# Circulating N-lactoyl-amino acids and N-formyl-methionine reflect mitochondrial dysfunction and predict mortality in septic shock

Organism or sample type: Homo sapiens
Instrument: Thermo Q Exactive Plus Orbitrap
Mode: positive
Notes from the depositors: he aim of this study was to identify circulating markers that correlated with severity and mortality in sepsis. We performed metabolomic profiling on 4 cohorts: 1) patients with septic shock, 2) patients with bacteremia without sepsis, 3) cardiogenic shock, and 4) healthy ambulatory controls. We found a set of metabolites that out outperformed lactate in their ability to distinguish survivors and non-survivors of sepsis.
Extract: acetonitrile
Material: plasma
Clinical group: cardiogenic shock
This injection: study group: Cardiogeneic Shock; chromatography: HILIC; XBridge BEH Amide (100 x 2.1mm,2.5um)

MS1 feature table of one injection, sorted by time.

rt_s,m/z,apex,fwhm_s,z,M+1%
406,307.113,4.1e5,7,-,-
406,293.154,3.5e5,6,-,-
406,293.046,2.9e5,9,-,-
408,645.118,7.9e5,14,-,-
408,354.030,4.5e5,12,-,-
408,188.074,1.6e5,8,-,-
408,158.092,1.3e5,5,-,-
408,145.097,1.3e5,9,-,-
408,276.119,1.3e5,8,-,-
408,302.019,1.1e5,12,-,-
408,175.071,9.7e4,3,-,-
409,683.063,3.8e5,12,1,30
409,132.077,2.6e5,6,-,-
409,75.055,2.1e5,5,-,-
409,181.028,9.1e4,6,-,-
409,391.076,4.3e4,7,-,-
410,393.057,3.2e5,9,-,-
410,344.014,1.5e5,11,-,-
410,281.107,1.4e5,21,-,-
410,975.153,1.2e5,7,-,-
410,705.046,1.1e5,8,-,-
410,157.061,9.8e4,34,-,-
410,119.090,8.1e4,449,-,-
410,309.093,7.2e4,7,-,-
410,163.116,5.3e4,16,-,-
410,192.050,5.0e4,21,-,-
410,172.172,4.4e4,22,-,-
410,123.074,4.4e4,25,-,-
411,128.953,3.4e5,5,-,-
411,346.020,2.2e5,18,-,-
411,667.099,2.0e5,11,1,34
411,629.152,1.8e5,7,1,33
411,337.142,1.7e5,16,-,-
411,93.065,1.2e5,59,-,-
411,390.982,8.7e4,29,-,-
411,363.223,7.4e4,6,-,-
411,997.136,6.9e4,5,-,-
411,408.179,6.5e4,7,-,-
411,109.060,6.5e4,25,-,-
411,450.994,6.1e4,6,-,-
411,288.004,5.3e4,5,-,-
411,188.092,4.8e4,12,-,-
411,981.169,4.4e4,6,-,-
411,147.066,4.0e4,6,-,-
411,346.131,4.0e4,8,-,-
411,81.053,3.3e4,499,-,-
412,177.087,5.7e5,26,-,-
412,375.008,4.6e5,24,1,12
412,323.181,2.3e5,6,-,-
412,451.203,2.0e5,6,1,20
412,407.213,1.7e5,8,-,-
412,353.035,1.2e5,28,-,-
412,267.107,1.2e5,22,-,-
412,451.167,1.1e5,6,-,-
412,329.201,1.1e5,6,-,-
412,120.065,8.9e4,18,-,-
412,162.076,7.7e4,17,-,-
412,651.134,7.5e4,12,-,-
412,351.188,6.5e4,6,-,-
412,104.107,5.1e4,53,-,-
412,357.008,5.0e4,10,-,-
412,119.086,4.7e4,76,-,-
412,106.050,4.2e4,34,-,-
412,727.029,4.0e4,12,-,-
412,660.080,3.7e4,14,-,-
412,435.029,3.7e4,19,-,-
412,786.598,3.2e4,10,-,-
412,242.124,3.2e4,31,-,-
412,403.083,3.1e4,5,-,-
412,310.131,3.0e4,12,-,-
414,337.061,8.2e5,33,1,12
414,282.057,7.3e5,9,1,8
414,75.055,2.9e5,5,-,-
414,473.148,2.5e5,5,-,-
414,148.060,1.3e5,23,-,-
414,176.103,1.1e5,17,-,-
414,351.213,9.4e4,6,-,-
414,689.081,8.8e4,12,-,-
414,698.028,5.4e4,15,-,-
414,198.037,4.6e4,15,-,-
414,161.038,4.2e4,10,-,-
414,350.015,4.1e4,11,-,-
414,263.124,3.9e4,14,-,-
414,76.076,3.4e4,37,-,-
415,419.177,1.2e5,12,-,-
415,711.063,5.1e4,18,-,-
415,394.145,4.1e4,5,-,-
415,115.095,3.8e4,364,-,-
416,135.095,1.2e5,29,-,-
416,342.188,9.0e4,6,-,-
416,457.010,6.6e4,22,-,-
416,412.964,5.2e4,37,-,-
416,320.034,4.4e4,14,-,-
416,156.070,3.9e4,9,-,-
417,129.102,5.9e5,8,1,6
417,257.074,3.7e5,14,1,9
417,211.069,1.1e5,10,-,-
417,273.048,5.1e4,11,-,-
417,227.064,4.9e4,15,-,-
417,522.202,4.7e4,7,-,-
